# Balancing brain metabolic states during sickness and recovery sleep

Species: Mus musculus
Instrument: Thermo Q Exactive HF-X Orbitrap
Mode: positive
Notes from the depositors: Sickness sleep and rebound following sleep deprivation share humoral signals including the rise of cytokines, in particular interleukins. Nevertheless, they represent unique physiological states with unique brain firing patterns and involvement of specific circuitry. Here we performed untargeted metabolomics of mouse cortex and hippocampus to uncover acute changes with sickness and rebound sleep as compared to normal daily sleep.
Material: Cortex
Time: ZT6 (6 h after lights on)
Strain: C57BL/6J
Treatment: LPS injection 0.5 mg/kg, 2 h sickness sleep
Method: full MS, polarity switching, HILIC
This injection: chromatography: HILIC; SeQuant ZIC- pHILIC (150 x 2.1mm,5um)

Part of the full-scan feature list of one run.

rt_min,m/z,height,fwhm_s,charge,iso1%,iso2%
12.55,176.9526,9.7e5,31,-,-,-
12.55,212.0888,4.9e5,28,-,-,-
12.56,130.0496,3.3e6,13,-,-,-
12.56,198.9527,2.8e6,21,-,-,-
12.56,191.1386,7.2e5,11,-,-,-
12.58,536.8834,6.5e5,136,-,-,-
12.58,95.9964,2.9e5,31,-,-,-
12.62,176.9905,8.5e5,7,-,-,-
12.64,176.9754,1.2e6,20,-,-,-
12.66,114.0660,5.3e6,12,-,-,-
12.66,135.1013,3.9e6,19,-,-,-
12.66,136.0615,3.3e6,108,-,-,-
12.66,128.1067,2.4e6,6,-,-,-
12.70,194.0841,3.9e6,7,-,-,-
12.70,322.0759,3.2e6,8,1,9,-
12.70,122.0809,2.7e6,4,-,-,-
12.70,98.9839,1.6e6,8,-,-,-
12.71,133.0969,2.7e5,13,-,-,-
12.73,176.9503,3.3e5,20,-,-,-
12.75,391.2831,4.2e5,195,-,-,-
12.77,176.9898,9.5e5,13,-,-,-
12.77,352.9469,5.3e5,84,-,-,-
12.77,212.1200,3.7e5,33,-,-,-
12.77,352.9891,3.2e5,43,-,-,-
12.79,194.0196,3.7e5,27,-,-,-
12.79,105.0737,2.9e5,203,-,-,-
12.81,352.9238,4.6e5,15,-,-,-
12.81,212.0895,3.6e5,4,-,-,-
12.83,161.1281,4.9e6,6,1,9,-
12.84,124.0867,2.2e6,47,-,-,-
12.84,123.5939,9.0e5,10,-,-,-
12.86,176.9754,1.0e6,97,-,-,-
12.88,144.1016,1.6e6,12,-,-,-
12.88,72.0806,4.0e5,49,-,-,-
12.90,135.1012,3.5e6,6,-,-,-
12.90,98.9839,1.5e6,8,-,-,-
12.94,137.0706,2.6e6,6,-,-,-
12.94,177.0542,1.4e6,695,-,-,-
12.94,352.9225,5.3e5,52,-,-,-
12.94,352.9504,3.2e5,55,-,-,-
12.96,114.0660,5.2e6,34,-,-,-
12.96,130.0496,3.0e6,9,-,-,-
12.98,125.0958,4.0e5,620,-,-,-
12.98,95.9964,2.9e5,11,-,-,-
13.01,255.0968,3.7e5,15,-,-,-
13.03,137.0707,4.7e6,8,1,5,-
13.03,128.1067,2.5e6,26,-,-,-
13.03,132.1016,2.4e6,7,-,-,-
13.03,212.0889,4.0e5,30,-,-,-
13.05,104.0704,5.9e6,12,-,-,-
13.05,135.1013,3.5e6,37,-,-,-
13.05,199.9868,2.5e6,26,-,-,-
13.07,194.0841,4.0e6,15,-,-,-
13.09,198.9528,3.1e6,26,-,-,-
13.09,276.1950,6.7e5,298,-,-,-
13.09,336.9140,4.2e5,8,-,-,-
13.11,130.0496,2.5e6,6,-,-,-
13.13,137.0707,2.3e6,8,-,-,-
13.13,124.0867,2.0e6,12,-,-,-
13.13,98.9840,1.7e6,24,-,-,-
13.13,193.9925,3.5e5,22,-,-,-
13.14,212.0700,3.7e5,47,-,-,-
13.14,119.0853,3.3e5,177,-,-,-
13.24,104.0703,5.0e6,4,-,-,-
13.28,124.0966,2.3e6,272,-,-,-
13.31,130.0496,3.2e6,17,-,-,-
13.31,176.9663,1.1e6,35,-,-,-
13.31,352.9213,5.8e5,25,-,-,-
13.31,212.0889,5.0e5,49,-,-,-
13.31,193.9924,4.5e5,13,-,-,-
13.33,176.9672,8.2e5,33,-,-,-
13.33,176.9767,6.1e5,34,-,-,-
13.35,726.8438,4.7e5,59,-,-,-
13.35,193.9925,3.6e5,17,-,-,-
13.39,176.9896,8.5e5,12,-,-,-
13.39,212.0893,4.6e5,54,-,-,-
13.39,194.0188,3.0e5,19,-,-,-
13.41,198.9527,3.6e6,35,-,-,-
13.41,212.1192,3.5e5,19,-,-,-
13.41,352.9870,3.4e5,21,-,-,-
13.42,114.0659,4.6e6,12,-,-,-
13.44,122.0809,3.2e6,85,-,-,-
13.48,84.0806,1.3e6,7,-,-,-
13.50,499.0391,1.6e6,12,1,9,-
13.50,323.0757,4.5e5,11,-,-,-
13.50,850.9661,3.9e5,11,-,-,-
13.52,155.1266,4.1e6,11,-,-,-
13.52,130.0860,3.5e6,12,1,5,-
13.52,137.1031,1.1e6,11,-,-,-
13.52,176.9517,7.5e5,19,-,-,-
13.52,507.0535,7.0e5,12,-,-,-
13.52,675.0025,6.2e5,12,-,-,-
13.52,193.9924,4.0e5,24,-,-,-
13.52,212.0695,3.7e5,19,-,-,-
13.52,683.0165,3.5e5,10,-,-,-
13.52,193.9754,2.9e5,19,-,-,-
13.54,90.0944,6.3e5,12,-,-,-
13.59,352.9223,4.7e5,55,-,-,-
13.63,124.0966,2.1e6,34,-,-,-
13.67,194.0841,4.3e6,31,-,-,-
13.67,132.1016,2.5e6,52,-,-,-
13.69,199.9867,2.1e6,8,-,-,-
13.69,124.0867,2.0e6,20,-,-,-
13.69,130.5893,3.4e5,8,-,-,-
13.69,212.1191,3.3e5,16,-,-,-
13.71,130.0496,2.8e6,25,-,-,-
13.71,592.8325,2.5e6,11,-,-,-
13.71,433.8955,2.3e6,10,-,-,-
13.71,274.9586,1.2e6,9,-,-,-
13.71,768.7960,1.1e6,10,-,-,-
13.71,176.9665,9.9e5,36,-,-,-
13.71,176.9900,7.9e5,7,-,-,-
13.71,609.8588,3.8e5,10,-,-,-
13.72,944.7592,4.3e5,10,-,-,-
13.78,434.8908,5.0e5,10,-,-,-
13.80,417.8643,1.1e6,10,-,-,-
13.80,193.9932,3.3e5,17,-,-,-
13.80,593.8274,3.2e5,9,-,-,-
13.82,171.1125,2.6e6,10,-,-,-
13.82,98.9840,1.3e6,6,-,-,-
13.84,354.9247,1.3e6,10,-,-,-
13.84,496.8349,4.2e5,9,-,-,-
13.86,135.1013,3.4e6,45,-,-,-
13.86,513.8618,2.9e6,10,-,-,-
13.86,689.8250,8.8e5,10,-,-,-
13.86,848.7622,8.2e5,11,-,-,-
13.86,672.7984,6.5e5,9,-,-,-
13.86,176.9911,4.3e5,7,-,-,-
13.87,194.0841,3.9e6,6,-,-,-
13.87,176.9519,7.4e5,21,-,-,-
13.87,212.0697,3.3e5,21,-,-,-
13.93,198.9528,2.9e6,15,-,-,-
13.95,194.0841,4.0e6,4,-,-,-
13.95,116.0703,4.8e5,26,-,-,-
13.95,176.9781,3.2e5,36,-,-,-
13.97,98.9839,1.5e6,11,-,-,-
13.97,184.1235,1.1e6,11,-,-,-
13.97,160.0754,5.1e5,29,-,-,-
13.97,176.1158,4.6e5,13,-,-,-
13.97,184.1299,4.2e5,10,-,-,-
13.97,130.0972,3.2e5,13,-,-,-
13.99,114.0660,4.7e6,29,-,-,-
13.99,132.1016,2.4e6,10,-,-,-
14.00,122.0809,2.7e6,4,1,6,-
14.00,152.1278,1.9e6,238,-,-,-
14.02,104.0703,5.3e6,8,-,-,-
14.02,124.0867,1.7e6,13,-,-,-
14.06,194.0186,2.7e5,12,-,-,-
14.08,176.9899,7.3e5,10,-,-,-
14.08,212.1190,3.2e5,13,-,-,-
14.08,352.9875,3.0e5,16,-,-,-
14.10,212.0985,8.1e5,9,-,-,-
14.10,194.0011,6.1e5,16,-,-,-
14.12,114.0659,4.5e6,9,-,-,-
14.12,130.0496,3.2e6,11,-,-,-
14.12,98.9839,1.5e6,8,-,-,-
14.12,86.0598,1.4e6,15,-,-,-
14.12,176.9658,6.0e5,7,-,-,-
14.14,171.1124,2.7e6,34,-,-,-
14.15,194.0840,4.2e6,15,-,-,-
14.15,176.9665,9.5e5,46,-,-,-
14.15,212.0892,4.4e5,29,-,-,-
14.17,352.9217,4.7e5,27,-,-,-
14.19,104.0703,5.2e6,15,-,-,-
14.19,176.9519,7.4e5,12,-,-,-
14.19,193.9757,3.0e5,11,-,-,-
14.19,352.8805,2.8e5,22,-,-,-
14.23,132.1016,2.3e6,8,-,-,-
14.25,176.9893,7.2e5,7,-,-,-
14.25,212.1188,2.9e5,8,-,-,-
14.27,352.9467,4.5e5,20,-,-,-
14.27,352.9865,2.9e5,8,-,-,-
14.29,98.9839,1.6e6,9,-,-,-
14.30,176.9908,6.3e5,7,-,-,-
14.30,193.9924,3.0e5,21,-,-,-
14.32,132.1016,2.4e6,13,-,-,-
14.34,352.9224,5.0e5,35,-,-,-
14.34,212.0888,4.1e5,35,-,-,-
14.34,212.0691,3.2e5,10,-,-,-
14.36,158.9603,3.3e6,16,-,-,-
14.36,176.9519,7.1e5,11,-,-,-
14.36,193.9923,3.5e5,35,-,-,-
14.38,193.9932,3.5e5,11,-,-,-
14.40,104.0704,5.7e6,22,-,-,-
14.40,217.1066,2.8e6,350,-,-,-
14.40,128.1067,1.8e6,11,-,-,-
14.42,194.0841,4.0e6,17,-,-,-
14.42,124.0867,1.6e6,29,-,-,-
14.42,176.9648,4.7e5,18,-,-,-
14.44,98.9840,1.4e6,10,-,-,-
14.44,176.9895,7.0e5,9,-,-,-
14.44,352.9881,2.8e5,19,-,-,-
14.45,86.0598,1.3e6,72,-,-,-
14.45,176.9754,9.4e5,22,-,-,-
14.45,212.1006,4.3e5,28,-,-,-
14.45,194.0026,3.7e5,87,-,-,-
14.45,212.1190,3.0e5,9,-,-,-
14.47,352.9469,4.7e5,81,-,-,-
14.47,176.9780,4.2e5,9,-,-,-
14.49,171.1125,2.6e6,12,-,-,-
